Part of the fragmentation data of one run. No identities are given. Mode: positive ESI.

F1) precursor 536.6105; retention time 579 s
159.9482, 5
224.1711, 5
247.2565, 5
272.8070, 4
273.7880, 4
274.8026, 10
282.2776, 7
290.8023, 4
296.3275, 4
299.3075, 4
300.3078, 6
309.2871, 5
318.7922, 15
319.8027, 4
325.8116, 4
337.0029, 5
339.8243, 4
363.7903, 8
381.7993, 7
408.8028, 8
453.7860, 8
454.7828, 6
465.7897, 5
471.7943, 6
489.8130, 20
491.8056, 9
512.8176, 7
536.6102, 100

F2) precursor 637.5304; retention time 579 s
228.1209, 63
248.1445, 54
263.1525, 45
271.2543, 39
297.2301, 25
311.2923, 100
361.1708, 77
365.9343, 28
421.9326, 34
430.9319, 61
463.7946, 55
469.3848, 34
471.0923, 46
482.8966, 33
484.0564, 50
488.8292, 45
499.3870, 69
543.0278, 41
588.9003, 58
593.6191, 48
600.3901, 34
603.5239, 33
634.2265, 39
634.7283, 62
635.4771, 34
635.5396, 67
635.6555, 31
635.7484, 89

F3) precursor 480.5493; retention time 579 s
98.9822, 7
113.0032, 12
228.1208, 19
243.0360, 8
256.1086, 7
256.3082, 10
262.0849, 10
270.3147, 7
280.0722, 4
311.9346, 5
354.9599, 9
369.9821, 2
422.7791, 7
437.9423, 5
443.9556, 7
478.3200, 5
478.5430, 8
480.5496, 100

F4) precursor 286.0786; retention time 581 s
116.9705, 9
167.9229, 8
202.8665, 8
215.8920, 7
221.8724, 5
222.8575, 7
228.1213, 100
229.0284, 3
229.1240, 9
234.9060, 9
243.1517, 9
243.8791, 6
243.9743, 6
244.8860, 15
245.8837, 8
258.9109, 7
261.8958, 20
263.8897, 7
284.2805, 11
284.3309, 11
286.0760, 8

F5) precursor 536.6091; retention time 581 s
190.8696, 7
206.1310, 4
215.0900, 4
228.1199, 14
245.0267, 5
268.9574, 4
282.2817, 5
282.3117, 7
283.2663, 4
284.3272, 5
289.7902, 8
298.3414, 5
309.2818, 5
318.7957, 13
319.7960, 4
322.0146, 7
331.1176, 5
363.7890, 8
381.8138, 6
408.8024, 5
453.7940, 15
471.7983, 16
489.8082, 21
497.1123, 4
499.3611, 5
512.8190, 5
514.8292, 8
536.6098, 100

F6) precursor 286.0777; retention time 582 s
116.9691, 12
118.9658, 12
203.0889, 10
203.8643, 12
215.8900, 11
217.8875, 19
228.1224, 100
230.8714, 15
234.8443, 3
235.8948, 10
235.9123, 10
235.9996, 3
236.2057, 4
240.8763, 10
243.8868, 31
243.9201, 10
246.8805, 14
251.9045, 9
256.9186, 8
261.8931, 30
263.8974, 17
264.0845, 7
264.8846, 11
266.2107, 11
268.2286, 7
279.9096, 11
284.3334, 11
286.0806, 24

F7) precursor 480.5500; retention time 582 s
80.9510, 6
98.9830, 12
198.1455, 9
223.0592, 8
228.1214, 9
242.2903, 7
271.3106, 6
280.0705, 4
291.1650, 9
301.9836, 8
328.1198, 4
335.2229, 8
346.0444, 6
359.1294, 9
423.4060, 9
437.3759, 5
437.9757, 5
439.9396, 7
441.9190, 5
442.9250, 3
480.5469, 100

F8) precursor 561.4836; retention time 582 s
174.1337, 11
178.8730, 14
216.0961, 12
266.7702, 5
291.1295, 11
295.7992, 12
298.3103, 15
298.3492, 11
310.3105, 10
322.0082, 13
328.3362, 7
330.8443, 6
366.8252, 16
371.8814, 8
395.0946, 4
401.9565, 12
521.9726, 11
539.0406, 9
551.2839, 2
558.4980, 10
559.1274, 16
559.4138, 21
559.5175, 48
561.4904, 100

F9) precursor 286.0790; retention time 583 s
80.9462, 15
117.9561, 10
157.0802, 10
197.9861, 10
201.9958, 10
204.8676, 10
215.8863, 5
228.1221, 100
228.8933, 10
230.8690, 9
233.8971, 32
235.9058, 9
239.0502, 4
240.8719, 10
241.1602, 8
243.8810, 25
245.9481, 11
258.9113, 9
261.8835, 8
262.2990, 4
269.1606, 7
279.9013, 11
284.3006, 10
284.3262, 8

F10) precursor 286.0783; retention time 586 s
80.9419, 12
135.0016, 20
210.1183, 15
212.8767, 13
220.8746, 14
228.1198, 100
228.1573, 6
229.1216, 10
230.8641, 11
238.8806, 14
240.1221, 13
243.8840, 30
244.8819, 12
245.1286, 14
245.8795, 33
246.8809, 8
261.8923, 15
263.8958, 7
284.0718, 13
284.3009, 21
286.0773, 19

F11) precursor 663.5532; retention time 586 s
236.0634, 4
256.8247, 5
262.1548, 5
265.1464, 5
286.0775, 5
299.1416, 6
309.2775, 11
311.2703, 6
311.2971, 6
316.8154, 5
320.8056, 7
335.9874, 7
345.8407, 7
353.1913, 3
371.2431, 6
408.7718, 8
425.1331, 5
463.3693, 3
484.3542, 5
496.2466, 6
500.0481, 3
556.3945, 4
619.3339, 4
624.1290, 4
648.6313, 14
650.6503, 6
660.6095, 7
663.5499, 100

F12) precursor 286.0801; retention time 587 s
75.0569, 7
82.9433, 5
185.0917, 7
192.8692, 6
198.8729, 6
204.8656, 5
212.8866, 8
215.8890, 5
217.0807, 7
226.9962, 6
228.1198, 100
229.1461, 5
230.8856, 10
233.8637, 8
233.8919, 8
238.2244, 10
240.8689, 6
243.0669, 8
243.8651, 5
245.8754, 8
247.9348, 4
261.8962, 6
284.2885, 7

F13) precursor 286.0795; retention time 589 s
80.9470, 12
118.9943, 2
166.0443, 9
168.0754, 10
172.0219, 11
181.0811, 5
202.8682, 14
226.1117, 9
228.1202, 100
228.1687, 16
229.1290, 14
230.8719, 12
240.9987, 14
243.8804, 9
244.1511, 10
256.8897, 10
261.8920, 29
262.8990, 10
284.2840, 6

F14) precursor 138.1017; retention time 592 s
80.9467, 45
138.1027, 100

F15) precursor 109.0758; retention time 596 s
108.0808, 31
109.0762, 100

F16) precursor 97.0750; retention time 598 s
87.0057, 44
90.9455, 43
97.0743, 100

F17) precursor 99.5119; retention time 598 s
77.9955, 12
78.9995, 27
83.9974, 18
87.0044, 66
88.0034, 100
89.0014, 32
90.0063, 9
91.0058, 16
96.0131, 17
97.0106, 71
98.0050, 39

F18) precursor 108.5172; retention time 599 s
77.9995, 68
81.9364, 21
87.0029, 94
88.0072, 34
88.9017, 8
89.0101, 22
90.9458, 27
95.0099, 35
97.9520, 37
98.0103, 100

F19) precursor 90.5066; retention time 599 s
77.9990, 19
78.9986, 54
82.9943, 27
84.9489, 11
85.9306, 9
87.0028, 71
88.0047, 100
89.0010, 40

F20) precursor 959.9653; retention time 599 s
121.0771, 5
177.9807, 5
227.1762, 5
272.8922, 5
290.9177, 8
299.7377, 4
306.8970, 4
323.1636, 4
341.7300, 5
397.7347, 4
412.9033, 4
413.2073, 6
415.1366, 4
433.7135, 4
436.6818, 5
436.7159, 7
444.7462, 8
465.1898, 6
511.7160, 5
577.7729, 5
651.7883, 6
788.9869, 6
827.9545, 8
840.9747, 5
862.5107, 7
865.9799, 5
922.0493, 5
959.9666, 100

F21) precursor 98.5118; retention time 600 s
77.9987, 28
82.9989, 8
84.9486, 6
87.0033, 100
88.0048, 29
90.0064, 7
95.1060, 2
96.0092, 18
97.0085, 20

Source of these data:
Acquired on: maXis
Run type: blank
Data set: skin swabs
